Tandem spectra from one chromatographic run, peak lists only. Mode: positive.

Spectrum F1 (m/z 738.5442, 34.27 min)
Peak m/z RA
1 102.066 314
2 107.090 281
3 109.101 705
4 121.100 807
5 133.088 2455
6 135.114 284
7 137.132 581
8 151.146 594
9 163.148 411
10 183.066 298
11 199.132 397
12 242.273 297
13 271.117 370
14 307.267 10000
15 308.269 3257
16 309.281 2115
17 310.282 451
18 325.124 600

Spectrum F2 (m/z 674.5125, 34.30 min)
Peak m/z RA
1 109.102 760
2 111.078 505
3 113.062 602
4 115.075 1677
5 117.092 10000
6 118.096 712
7 133.098 665
8 135.118 393
9 149.100 513
10 193.118 416
11 235.129 401
12 239.095 727
13 278.124 462
14 307.263 469
15 315.093 525
16 325.128 429
17 439.209 415
18 443.255 413

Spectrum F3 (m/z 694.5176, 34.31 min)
Peak m/z RA
1 101.059 377
2 107.086 355
3 109.102 1250
4 119.086 460
5 121.102 415
6 123.117 328
7 133.088 2277
8 135.115 260
9 137.131 605
10 163.149 304
11 307.267 10000
12 308.269 2485
13 309.280 1931
14 310.283 280
15 311.296 686
16 325.121 278
17 677.447 518
18 678.451 266

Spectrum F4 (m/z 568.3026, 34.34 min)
Peak m/z RA
1 100.049 10000
2 101.050 983
3 109.103 646
4 112.987 365
5 123.113 320
6 143.071 869
7 171.029 269
8 171.073 372
9 205.105 501
10 221.133 315
11 227.174 292
12 253.096 300
13 287.140 291
14 311.301 569
15 312.301 466
16 314.303 344
17 325.129 702
18 353.182 342

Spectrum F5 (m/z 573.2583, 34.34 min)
Peak m/z RA
1 107.087 157
2 113.062 98
3 119.086 109
4 121.100 133
5 123.078 125
6 133.101 125
7 147.076 100
8 185.129 114
9 238.071 95
10 271.117 488
11 272.118 101
12 325.124 200
13 343.140 2812
14 344.146 397
15 485.212 106
16 501.237 1390
17 502.243 328
18 573.258 10000

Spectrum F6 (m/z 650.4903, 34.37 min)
Peak m/z RA
1 107.086 647
2 109.102 1715
3 119.085 442
4 121.101 857
5 123.043 359
6 123.119 1377
7 133.091 1191
8 137.131 383
9 149.132 603
10 151.147 685
11 201.161 339
12 277.196 349
13 307.266 10000
14 308.272 2581
15 309.281 3872
16 310.286 756
17 311.292 437
18 325.126 609

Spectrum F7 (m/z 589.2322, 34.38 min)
Peak m/z RA
1 105.070 3949
2 107.088 5092
3 109.069 4591
4 109.100 8957
5 111.042 3315
6 133.100 10000
7 163.147 3547
8 165.089 3928
9 181.098 4462
10 187.109 5400
11 195.121 3993
12 209.135 3784
13 213.132 6055
14 249.169 4566
15 255.120 3526
16 270.188 3288
17 325.200 3532
18 509.300 3353

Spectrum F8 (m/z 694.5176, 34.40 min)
Peak m/z RA
1 107.086 497
2 109.104 911
3 113.060 284
4 119.085 267
5 121.103 657
6 123.117 732
7 133.088 1444
8 135.115 576
9 137.131 268
10 149.131 426
11 151.151 274
12 195.138 344
13 307.266 10000
14 308.269 2480
15 309.282 1960
16 311.294 574
17 353.341 231
18 677.441 278

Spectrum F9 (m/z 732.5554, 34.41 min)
Peak m/z RA
1 100.048 296
2 101.096 408
3 115.074 2231
4 117.092 10000
5 118.093 837
6 121.099 381
7 123.080 419
8 143.084 324
9 159.077 390
10 171.118 471
11 175.134 1134
12 184.074 1017
13 225.079 279
14 253.219 332
15 261.118 307
16 309.276 382
17 325.125 595
18 368.242 268

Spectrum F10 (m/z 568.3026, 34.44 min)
Peak m/z RA
1 100.049 10000
2 101.055 1190
3 102.047 301
4 107.084 463
5 109.050 420
6 113.059 277
7 123.114 464
8 124.114 320
9 125.061 286
10 129.042 287
11 143.079 531
12 154.092 322
13 167.071 288
14 187.148 406
15 218.106 334
16 221.132 415
17 287.170 356
18 299.158 280

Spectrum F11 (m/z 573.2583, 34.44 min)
Peak m/z RA
1 109.034 96
2 109.063 120
3 111.078 125
4 121.100 151
5 125.096 107
6 207.126 98
7 226.065 96
8 263.114 109
9 271.120 444
10 291.103 145
11 325.126 205
12 336.179 99
13 343.142 2527
14 344.145 585
15 486.216 199
16 501.237 1277
17 502.235 544
18 573.259 10000

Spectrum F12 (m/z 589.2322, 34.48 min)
Peak m/z RA
1 107.085 10000
2 109.107 5753
3 111.044 6114
4 115.075 4980
5 121.065 4233
6 123.078 6389
7 125.059 5770
8 135.126 4851
9 183.088 5015
10 191.103 4332
11 203.140 7030
12 253.157 6394
13 275.211 4621
14 307.268 4737
15 310.283 5954
16 325.128 6365
17 325.184 5365
18 371.261 4069

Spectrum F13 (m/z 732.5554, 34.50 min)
Peak m/z RA
1 101.097 407
2 109.072 207
3 115.077 1747
4 116.075 241
5 117.092 10000
6 118.098 210
7 123.119 202
8 139.074 190
9 161.099 326
10 175.134 1031
11 215.131 215
12 233.174 228
13 287.180 258
14 309.286 251
15 325.135 653
16 326.123 231
17 395.219 196
18 707.323 241

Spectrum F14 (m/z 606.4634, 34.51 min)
Peak m/z RA
1 107.087 779
2 109.067 605
3 109.102 2634
4 113.058 369
5 121.103 524
6 123.040 421
7 123.116 1180
8 133.093 665
9 134.092 480
10 135.119 456
11 137.133 444
12 165.163 406
13 189.161 449
14 307.265 10000
15 308.271 2374
16 309.282 4958
17 310.285 765
18 325.129 1490

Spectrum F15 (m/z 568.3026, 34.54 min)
Peak m/z RA
1 100.048 10000
2 101.052 1699
3 105.068 525
4 107.086 251
5 109.099 341
6 121.101 312
7 123.078 522
8 133.099 338
9 143.070 734
10 147.073 237
11 167.096 347
12 187.072 233
13 187.112 452
14 187.146 339
15 265.192 344
16 307.250 311
17 312.302 252
18 325.122 431

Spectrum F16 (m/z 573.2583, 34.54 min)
Peak m/z RA
1 109.102 144
2 111.077 132
3 123.117 119
4 137.055 115
5 137.135 134
6 161.095 140
7 215.145 124
8 253.116 220
9 271.119 604
10 325.133 466
11 326.135 130
12 343.139 3865
13 344.145 649
14 457.211 135
15 485.206 171
16 501.235 1646
17 502.239 509
18 573.257 10000

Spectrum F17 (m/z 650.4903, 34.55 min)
Peak m/z RA
1 109.102 1750
2 121.103 478
3 123.081 256
4 123.117 804
5 131.084 363
6 133.095 1238
7 135.119 487
8 137.134 308
9 147.119 358
10 149.134 524
11 151.147 280
12 173.132 425
13 307.266 10000
14 308.271 1846
15 309.282 2766
16 310.282 377
17 311.294 443
18 325.131 316

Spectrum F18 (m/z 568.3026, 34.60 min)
Peak m/z RA
1 100.049 10000
2 101.061 1349
3 107.086 706
4 109.100 351
5 111.043 319
6 123.119 271
7 135.116 246
8 143.068 451
9 181.115 266
10 199.118 383
11 223.117 288
12 246.232 284
13 249.165 439
14 269.108 254
15 287.240 246
16 312.301 417
17 313.299 447
18 465.294 284

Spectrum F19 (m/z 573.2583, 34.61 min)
Peak m/z RA
1 100.048 156
2 107.089 197
3 167.080 106
4 175.149 160
5 183.113 111
6 193.055 116
7 253.102 115
8 271.116 527
9 325.128 189
10 343.140 2795
11 344.146 478
12 345.139 139
13 413.176 104
14 457.204 119
15 485.199 285
16 501.238 1477
17 502.236 397
18 573.257 10000

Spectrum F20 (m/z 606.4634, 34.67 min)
Peak m/z RA
1 107.086 1327
2 109.102 2695
3 111.080 488
4 119.087 604
5 121.100 903
6 123.079 485
7 123.116 1545
8 133.091 1266
9 135.116 900
10 137.131 583
11 151.148 729
12 165.165 476
13 307.266 10000
14 308.268 2448
15 309.281 3552
16 310.290 640
17 311.291 463
18 325.130 2561

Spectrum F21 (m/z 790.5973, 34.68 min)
Peak m/z RA
1 101.052 201
2 101.094 932
3 115.075 1925
4 116.081 205
5 117.092 10000
6 118.095 1438
7 139.073 194
8 143.077 297
9 157.117 320
10 175.136 2097
11 177.131 240
12 184.072 439
13 197.091 192
14 233.170 432
15 323.261 241
16 423.222 225
17 719.335 209
18 735.434 430

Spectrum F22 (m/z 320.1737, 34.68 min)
Peak m/z RA
1 100.048 10000
2 107.048 2122
3 108.054 2356
4 118.019 2195
5 119.085 1644
6 124.061 1434
7 125.055 1699
8 125.091 1445
9 131.085 2559
10 132.012 7402
11 152.062 1951
12 157.100 2404
13 159.993 1506
14 182.099 1660
15 187.055 1586
16 195.123 1614
17 214.176 1587
18 230.090 1407

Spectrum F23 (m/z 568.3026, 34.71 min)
Peak m/z RA
1 100.048 10000
2 101.055 1271
3 107.084 357
4 109.099 475
5 121.101 370
6 124.118 274
7 125.009 241
8 137.132 232
9 143.077 406
10 151.111 320
11 177.124 333
12 196.064 251
13 197.147 305
14 213.126 296
15 215.178 274
16 237.156 297
17 273.147 239
18 275.187 282

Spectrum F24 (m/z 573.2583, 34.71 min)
Peak m/z RA
1 109.102 170
2 113.059 156
3 121.100 200
4 149.025 485
5 149.096 141
6 171.111 140
7 193.047 149
8 244.084 137
9 271.120 453
10 272.118 181
11 325.129 343
12 343.140 3350
13 344.142 740
14 385.090 139
15 501.237 1680
16 502.238 476
17 503.238 175
18 573.257 10000

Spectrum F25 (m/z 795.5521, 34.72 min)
Peak m/z RA
1 113.061 148
2 117.091 64
3 147.117 60
4 155.068 106
5 165.089 58
6 181.082 79
7 184.074 162
8 205.086 71
9 214.150 65
10 240.191 57
11 244.885 61
12 256.298 61
13 271.110 64
14 323.269 112
15 325.127 96
16 518.154 57
17 629.206 52
18 795.551 10000

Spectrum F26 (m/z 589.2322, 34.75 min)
Peak m/z RA
1 105.069 4114
2 109.100 4951
3 121.100 5757
4 123.083 7031
5 123.119 5557
6 131.081 4819
7 137.096 4153
8 139.072 4958
9 157.104 4050
10 165.067 4805
11 185.137 8218
12 297.185 10000
13 307.260 5811
14 309.287 6074
15 310.328 4412
16 313.210 3994
17 325.129 5815
18 589.236 6206

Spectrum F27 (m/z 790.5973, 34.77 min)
Peak m/z RA
1 100.084 212
2 101.100 783
3 115.077 1322
4 117.092 10000
5 118.099 586
6 121.102 310
7 123.084 214
8 135.056 236
9 150.096 262
10 175.133 1145
11 184.073 219
12 200.138 191
13 201.163 268
14 233.181 237
15 234.176 207
16 299.149 249
17 325.124 297
18 515.332 291

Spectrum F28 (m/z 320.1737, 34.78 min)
Peak m/z RA
1 100.048 10000
2 105.066 2959
3 107.087 2123
4 109.057 2175
5 119.087 3875
6 125.059 5522
7 129.046 5601
8 135.116 1829
9 146.009 6289
10 147.116 1992
11 165.985 1715
12 169.104 2117
13 173.870 1897
14 192.093 2235
15 195.079 1886
16 203.085 4246
17 211.057 2175
18 260.120 2031

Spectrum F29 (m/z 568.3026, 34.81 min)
Peak m/z RA
1 100.049 10000
2 101.055 933
3 105.070 348
4 107.084 193
5 109.097 293
6 121.102 497
7 123.079 265
8 133.091 228
9 143.076 554
10 144.067 270
11 145.018 219
12 153.124 245
13 173.133 194
14 223.127 192
15 237.121 261
16 287.142 178
17 325.132 228
18 357.194 178

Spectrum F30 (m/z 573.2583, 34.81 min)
Peak m/z RA
1 100.045 141
2 101.059 131
3 109.104 241
4 121.101 167
5 123.077 120
6 197.132 117
7 221.017 135
8 239.113 142
9 271.117 630
10 291.214 121
11 325.130 247
12 343.139 3076
13 344.139 692
14 457.203 180
15 485.205 149
16 501.234 1425
17 502.239 359
18 573.258 10000

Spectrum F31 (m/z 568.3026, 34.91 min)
Peak m/z RA
1 100.049 10000
2 101.051 828
3 107.089 285
4 109.099 342
5 111.086 206
6 113.061 268
7 117.070 275
8 123.039 188
9 143.074 229
10 173.116 229
11 175.147 241
12 198.145 248
13 199.118 200
14 225.170 190
15 233.140 210
16 251.144 258
17 325.125 293
18 357.170 192

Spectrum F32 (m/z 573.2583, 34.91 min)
Peak m/z RA
1 105.069 181
2 109.102 126
3 113.062 115
4 119.085 205
5 121.105 134
6 123.116 104
7 179.082 156
8 253.113 280
9 271.116 494
10 272.120 133
11 325.123 158
12 343.140 3201
13 344.144 563
14 429.209 202
15 485.211 113
16 501.232 1133
17 502.243 502
18 573.257 10000

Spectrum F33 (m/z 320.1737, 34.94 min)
Peak m/z RA
1 100.049 10000
2 100.989 975
3 101.053 1051
4 105.116 1329
5 109.017 1260
6 109.061 1298
7 112.991 1050
8 119.085 1918
9 124.032 1133
10 130.075 1109
11 133.102 2155
12 134.105 1337
13 135.125 2859
14 136.015 2576
15 140.030 1365
16 153.056 1909
17 165.065 1477
18 170.944 1367

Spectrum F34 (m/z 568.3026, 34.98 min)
Peak m/z RA
1 100.048 10000
2 101.050 928
3 121.104 196
4 123.080 400
5 143.075 410
6 161.131 186
7 197.077 313
8 199.103 254
9 223.111 235
10 225.125 256
11 240.145 189
12 251.139 263
13 257.194 181
14 261.120 234
15 265.157 471
16 324.121 186
17 325.127 269
18 356.175 220

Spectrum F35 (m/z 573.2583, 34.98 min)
Peak m/z RA
1 107.088 154
2 109.101 243
3 119.086 135
4 121.101 182
5 123.078 138
6 173.064 136
7 173.131 168
8 253.105 241
9 271.119 409
10 309.151 161
11 325.129 347
12 326.125 144
13 343.140 3328
14 344.146 710
15 485.206 203
16 501.237 1493
17 502.239 237
18 573.257 10000

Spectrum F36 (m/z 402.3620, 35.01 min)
Peak m/z RA
1 109.100 959
2 119.084 563
3 120.102 426
4 124.937 495
5 124.990 426
6 135.117 823
7 139.005 370
8 139.923 390
9 160.972 661
10 165.059 429
11 189.975 729
12 207.035 635
13 243.101 365
14 283.266 10000
15 283.737 424
16 284.270 2556
17 285.270 374
18 305.142 420

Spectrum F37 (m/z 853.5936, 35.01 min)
Peak m/z RA
1 111.005 101
2 137.053 89
3 140.074 109
4 185.126 75
5 209.149 137
6 211.089 75
7 270.286 82
8 309.121 80
9 312.205 72
10 325.132 105
11 326.163 87
12 335.194 76
13 337.136 99
14 356.064 76
15 464.156 74
16 483.207 75
17 624.260 74
18 853.593 10000

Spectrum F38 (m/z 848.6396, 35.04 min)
Peak m/z RA
1 101.095 459
2 115.074 1938
3 117.092 10000
4 118.094 562
5 134.092 358
6 157.122 340
7 175.133 1844
8 233.177 407
9 234.182 263
10 251.187 259
11 273.255 235
12 309.170 238
13 309.279 335
14 341.023 307
15 355.070 339
16 356.074 367
17 437.204 228
18 629.264 262

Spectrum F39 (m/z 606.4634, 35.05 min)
Peak m/z RA
1 101.059 512
2 107.085 999
3 109.101 1103
4 113.062 557
5 119.089 702
6 123.114 1017
7 131.087 770
8 133.092 1295
9 135.118 1381
10 151.149 846
11 187.153 665
12 198.142 565
13 307.265 10000
14 308.270 2025
15 309.280 4417
16 310.284 1605
17 323.211 549
18 325.128 1234

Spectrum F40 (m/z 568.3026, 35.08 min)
Peak m/z RA
1 100.048 10000
2 101.050 843
3 109.105 446
4 113.059 288
5 117.058 207
6 119.085 315
7 121.106 321
8 125.060 307
9 137.131 208
10 143.065 296
11 159.082 223
12 163.037 207
13 163.078 269
14 175.146 206
15 177.127 256
16 187.111 269
17 202.877 268
18 285.139 229

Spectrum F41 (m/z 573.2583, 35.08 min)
Peak m/z RA
1 109.068 197
2 173.133 184
3 189.123 121
4 245.094 129
5 253.108 463
6 271.118 838
7 325.126 511
8 326.127 161
9 343.138 3386
10 344.144 399
11 413.180 128
12 429.213 152
13 457.215 155
14 485.206 162
15 486.207 133
16 501.234 1261
17 502.240 260
18 573.258 10000

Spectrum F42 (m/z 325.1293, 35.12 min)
Peak m/z RA
1 107.084 10000
2 108.965 4663
3 109.086 3989
4 111.024 5957
5 115.078 3528
6 121.103 5708
7 126.097 4045
8 134.919 3943
9 142.941 4082
10 152.062 5024
11 153.073 3899
12 155.084 5913
13 173.096 4148
14 181.915 3806
15 197.128 5225
16 223.117 4578
17 227.073 3521
18 284.240 3503

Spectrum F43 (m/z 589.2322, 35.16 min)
Peak m/z RA
1 107.087 2625
2 109.103 5444
3 121.062 1998
4 123.113 4888
5 135.121 2246
6 137.092 3247
7 199.092 1841
8 201.127 2032
9 227.133 2452
10 237.165 2428
11 255.175 1979
12 269.191 2175
13 271.141 3933
14 277.200 1890
15 281.298 2244
16 309.279 2656
17 325.127 10000
18 490.198 1852

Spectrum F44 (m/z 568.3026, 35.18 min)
Peak m/z RA
1 100.049 10000
2 101.050 920
3 105.072 299
4 111.079 259
5 153.059 245
6 175.147 268
7 181.090 261
8 187.114 316
9 197.097 262
10 199.143 288
11 205.158 306
12 213.126 270
13 215.110 240
14 223.115 298
15 247.140 240
16 277.182 288
17 327.137 289
18 348.211 220

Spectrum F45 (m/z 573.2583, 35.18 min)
Peak m/z RA
1 109.101 144
2 113.060 162
3 143.067 181
4 160.124 155
5 223.113 248
6 237.159 146
7 241.155 125
8 253.108 202
9 271.117 447
10 325.129 338
11 343.138 3494
12 344.140 568
13 345.145 186
14 457.206 120
15 485.200 296
16 501.234 1224
17 502.242 682
18 573.257 10000

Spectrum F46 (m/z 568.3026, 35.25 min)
Peak m/z RA
1 100.049 10000
2 100.112 262
3 101.054 1281
4 109.105 291
5 117.054 217
6 121.100 250
7 123.083 253
8 123.121 234
9 135.119 367
10 143.071 299
11 145.079 275
12 149.126 238
13 184.078 244
14 213.132 272
15 217.095 290
16 219.116 253
17 223.122 240
18 237.157 260

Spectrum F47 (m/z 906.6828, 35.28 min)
Peak m/z RA
1 101.097 494
2 102.065 233
3 115.076 1420
4 116.083 256
5 117.092 10000
6 118.096 609
7 123.040 264
8 127.078 260
9 135.082 224
10 159.139 240
11 169.117 263
12 175.133 1757
13 176.137 378
14 189.123 271
15 233.179 485
16 305.243 253
17 309.274 374
18 349.259 300

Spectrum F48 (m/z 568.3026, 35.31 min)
Peak m/z RA
1 100.049 10000
2 101.050 685
3 109.100 360
4 117.063 247
5 123.121 387
6 125.004 350
7 135.112 245
8 171.064 265
9 183.116 280
10 184.076 1947
11 187.110 244
12 205.101 253
13 225.127 277
14 251.150 391
15 263.149 279
16 266.159 315
17 279.154 235
18 325.127 307

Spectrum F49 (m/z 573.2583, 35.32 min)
Peak m/z RA
1 100.048 121
2 109.101 267
3 137.057 120
4 175.150 117
5 187.115 105
6 253.105 275
7 271.117 293
8 283.265 172
9 289.122 144
10 293.221 112
11 325.127 378
12 343.139 2820
13 344.144 346
14 355.264 104
15 485.207 141
16 501.234 1385
17 502.245 228
18 573.257 10000

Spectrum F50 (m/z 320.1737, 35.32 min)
Peak m/z RA
1 100.048 10000
2 101.046 961
3 105.073 1357
4 109.053 646
5 120.990 1523
6 123.012 1869
7 125.059 1329
8 129.955 798
9 131.038 1309
10 132.061 648
11 133.098 696
12 157.105 1149
13 169.079 771
14 187.137 754
15 210.069 724
16 218.177 852
17 239.087 1165
18 243.086 638

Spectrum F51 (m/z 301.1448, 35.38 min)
Peak m/z RA
1 105.069 3313
2 108.964 10000
3 109.960 4839
4 110.974 2537
5 111.920 2212
6 113.048 2656
7 117.016 3101
8 118.021 2313
9 119.078 1830
10 132.083 1628
11 133.094 2966
12 141.076 1936
13 145.064 2273
14 154.087 1738
15 171.079 1855
16 174.090 2236
17 178.074 2139
18 197.109 3022

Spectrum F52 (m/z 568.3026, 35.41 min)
Peak m/z RA
1 100.048 10000
2 101.051 805
3 104.108 184
4 107.084 203
5 109.100 281
6 113.061 163
7 119.087 159
8 123.118 351
9 125.005 350
10 135.117 253
11 143.074 171
12 184.076 2247
13 185.082 426
14 187.109 271
15 250.163 146
16 265.047 153
17 265.195 199
18 325.129 163

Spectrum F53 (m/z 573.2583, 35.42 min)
Peak m/z RA
1 109.102 173
2 121.102 124
3 125.094 137
4 133.095 112
5 161.132 99
6 169.101 136
7 249.172 100
8 253.107 100
9 265.156 97
10 271.115 352
11 325.137 119
12 343.139 2981
13 344.141 504
14 345.144 186
15 485.205 288
16 501.233 1572
17 502.236 450
18 573.258 10000

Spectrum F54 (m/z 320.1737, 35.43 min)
Peak m/z RA
1 100.047 10000
2 101.028 678
3 102.065 959
4 105.034 1946
5 113.061 672
6 117.015 824
7 121.103 1039
8 122.108 1068
9 123.080 1851
10 133.071 701
11 172.118 1490
12 174.077 844
13 180.179 1031
14 201.077 630
15 207.119 809
16 215.088 675
17 234.089 847
18 294.321 627

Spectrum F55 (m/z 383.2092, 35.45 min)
Peak m/z RA
1 105.066 5796
2 111.123 9517
3 112.991 4839
4 114.959 10000
5 119.088 6064
6 137.049 6201
7 144.964 6294
8 145.013 9302
9 147.117 6670
10 153.053 5981
11 159.065 6499
12 159.119 8442
13 161.132 4956
14 166.868 4985
15 167.089 4763
16 192.128 4565
17 224.151 9380
18 241.156 5435

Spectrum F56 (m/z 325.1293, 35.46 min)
Peak m/z RA
1 109.098 8311
2 112.082 7065
3 153.025 6665
4 153.884 5688
5 155.088 7578
6 174.046 4370
7 185.096 10000
8 193.105 9941
9 195.117 4937
10 205.117 5605
11 207.122 4944
12 211.115 6670
13 239.073 4543
14 239.115 4998
15 251.101 9087
16 254.130 4065
17 256.106 6064
18 269.127 4534

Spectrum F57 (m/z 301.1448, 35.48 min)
Peak m/z RA
1 107.039 2637
2 107.070 1848
3 108.962 10000
4 109.053 1569
5 109.964 4553
6 109.989 1940
7 110.960 3218
8 122.944 1631
9 128.065 1373
10 130.074 1383
11 131.086 2054
12 134.064 1168
13 138.973 3164
14 140.971 1261
15 141.073 1512
16 145.076 1409
17 149.094 1908
18 177.068 1205

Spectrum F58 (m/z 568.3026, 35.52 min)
Peak m/z RA
1 100.048 10000
2 101.051 917
3 102.059 210
4 104.106 562
5 109.104 244
6 119.085 216
7 121.102 318
8 123.117 212
9 125.001 461
10 125.058 531
11 137.096 193
12 157.099 314
13 184.075 2062
14 185.075 341
15 199.165 204
16 273.161 208
17 325.125 350
18 329.185 219

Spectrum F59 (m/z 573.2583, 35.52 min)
Peak m/z RA
1 102.089 107
2 109.103 118
3 121.064 101
4 133.100 126
5 143.086 125
6 251.181 102
7 253.111 110
8 271.115 375
9 289.126 124
10 293.235 103
11 325.132 263
12 343.139 3496
13 344.143 365
14 345.140 155
15 485.207 209
16 501.235 1425
17 502.240 556
18 573.257 10000

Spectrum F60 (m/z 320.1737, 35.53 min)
Peak m/z RA
1 100.049 10000
2 105.072 1068
3 110.099 1365
4 119.084 2036
5 121.101 967
6 123.022 1051
7 125.096 903
8 131.084 1181
9 137.057 1382
10 143.079 997
11 144.064 1564
12 145.093 851
13 182.102 1237
14 195.080 972
15 221.131 789
16 247.131 1610
17 251.181 789
18 276.278 845

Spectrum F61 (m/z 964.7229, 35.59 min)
Peak m/z RA
1 115.074 2279
2 116.077 363
3 117.092 10000
4 118.094 786
5 133.089 337
6 146.098 319
7 157.113 412
8 171.098 318
9 175.135 1146
10 176.137 480
11 268.157 410
12 309.268 335
13 328.128 253
14 345.129 244
15 345.281 317
16 451.254 243
17 694.294 245
18 738.351 237

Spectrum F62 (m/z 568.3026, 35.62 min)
Peak m/z RA
1 100.049 10000
2 101.049 705
3 104.107 1044
4 109.103 541
5 113.059 352
6 115.076 343
7 121.102 335
8 123.079 406
9 124.998 435
10 133.091 223
11 145.105 276
12 184.075 2267
13 211.149 298
14 227.203 1462
15 228.206 302
16 287.151 334
17 353.112 220
18 370.292 228

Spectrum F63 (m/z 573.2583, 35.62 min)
Peak m/z RA
1 100.049 132
2 107.084 135
3 109.099 157
4 147.117 104
5 241.114 95
6 252.177 99
7 253.107 124
8 271.119 365
9 277.086 95
10 281.184 100
11 325.129 160
12 343.138 3147
13 344.141 443
14 345.139 115
15 485.202 154
16 501.237 1302
17 502.235 273
18 573.257 10000

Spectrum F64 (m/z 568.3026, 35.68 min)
Peak m/z RA
1 100.049 10000
2 101.050 870
3 102.089 300
4 104.108 610
5 105.069 271
6 109.101 984
7 119.081 340
8 125.002 684
9 125.058 258
10 143.075 564
11 144.000 330
12 166.065 343
13 179.101 408
14 184.074 1265
15 187.116 341
16 197.084 261
17 213.127 251
18 227.203 1832

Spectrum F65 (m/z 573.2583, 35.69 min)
Peak m/z RA
1 102.092 145
2 109.099 227
3 123.038 135
4 123.095 124
5 125.092 163
6 133.104 155
7 145.097 208
8 271.117 637
9 283.258 135
10 289.135 123
11 325.129 341
12 343.138 3022
13 344.149 323
14 345.149 114
15 485.196 191
16 501.235 1301
17 502.240 531
18 573.258 10000

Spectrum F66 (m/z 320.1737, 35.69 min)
Peak m/z RA
1 100.049 10000
2 107.058 2271
3 109.105 2820
4 121.062 2428
5 124.971 2092
6 125.058 4062
7 128.911 2191
8 145.045 2300
9 146.104 3606
10 152.991 1907
11 154.082 3337
12 161.049 3606
13 173.091 2876
14 174.026 2013
15 197.140 2180
16 206.110 2197
17 284.151 2360
18 302.962 2052

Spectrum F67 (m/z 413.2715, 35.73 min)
Peak m/z RA
1 113.060 9526
2 119.084 6187
3 121.102 7515
4 129.017 10000
5 129.959 5845
6 135.120 7192
7 145.101 7075
8 147.111 8428
9 151.116 8281
10 155.087 9180
11 169.096 5132
12 177.044 4976
13 182.081 7119
14 184.119 5576
15 197.132 6411
16 213.118 4690
17 253.190 8984
18 277.189 5078

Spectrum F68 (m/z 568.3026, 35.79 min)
Peak m/z RA
1 100.049 10000
2 101.052 1219
3 104.105 367
4 107.089 337
5 109.100 280
6 111.079 353
7 117.055 242
8 121.102 247
9 123.081 399
10 125.058 373
11 133.098 227
12 143.069 293
13 166.070 322
14 184.076 1220
15 187.107 345
16 227.201 330
17 237.160 229
18 287.150 380

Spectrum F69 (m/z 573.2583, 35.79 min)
Peak m/z RA
1 100.047 143
2 109.102 154
3 123.084 141
4 133.094 113
5 145.100 139
6 257.191 112
7 271.118 576
8 281.203 127
9 283.263 118
10 309.184 113
11 325.130 196
12 333.179 184
13 343.141 2996
14 344.144 413
15 485.208 178
16 501.233 1418
17 502.238 290
18 573.258 10000

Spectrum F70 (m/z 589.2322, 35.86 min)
Peak m/z RA
1 110.105 4885
2 121.099 5083
3 123.117 4468
4 133.096 6616
5 163.077 3870
6 163.104 4343
7 183.114 3713
8 213.127 8091
9 225.129 6479
10 235.149 4175
11 247.212 3557
12 251.150 3850
13 262.173 4375
14 289.203 3208
15 307.212 3586
16 325.127 10000
17 325.218 5850
18 326.228 5835

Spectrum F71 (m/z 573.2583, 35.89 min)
Peak m/z RA
1 107.085 164
2 109.103 112
3 125.098 117
4 189.123 164
5 197.133 157
6 213.130 286
7 253.107 158
8 271.122 283
9 272.119 214
10 325.129 187
11 343.140 3301
12 344.147 519
13 485.199 182
14 486.215 119
15 501.235 1604
16 502.236 494
17 503.247 115
18 573.257 10000

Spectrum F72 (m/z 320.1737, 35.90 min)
Peak m/z RA
1 100.048 10000
2 105.073 3528
3 107.030 1339
4 108.035 991
5 110.966 1296
6 111.079 2551
7 121.100 973
8 126.059 1447
9 133.095 1282
10 136.927 1229
11 144.090 978
12 147.079 1945
13 154.976 1025
14 181.096 1217
15 196.964 925
16 198.101 1089
17 242.073 2285
18 316.111 1044

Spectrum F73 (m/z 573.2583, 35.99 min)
Peak m/z RA
1 109.103 183
2 127.113 114
3 145.066 94
4 155.085 115
5 161.136 102
6 163.071 119
7 187.111 108
8 237.163 126
9 251.146 103
10 253.107 115
11 271.115 638
12 325.128 200
13 343.139 3374
14 344.139 477
15 485.211 261
16 501.238 1243
17 502.240 368
18 573.257 10000

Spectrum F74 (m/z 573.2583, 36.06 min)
Peak m/z RA
1 109.098 126
2 111.082 124
3 121.101 190
4 123.115 117
5 133.099 107
6 178.044 109
7 253.103 200
8 268.065 118
9 271.115 623
10 284.273 125
11 325.128 347
12 343.139 3284
13 344.143 615
14 485.209 187
15 501.231 1549
16 502.233 422
17 503.233 152
18 573.257 10000

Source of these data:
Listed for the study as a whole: Human, Rat, Mouse, Monkey
Mass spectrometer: 6530 QTOF/MS
Sample: time: 4 h; material: liver microsomes
Data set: sildenafil citrate in vitro metabolism data at human, rat, mouse, monkey, dog microsome
MassIVE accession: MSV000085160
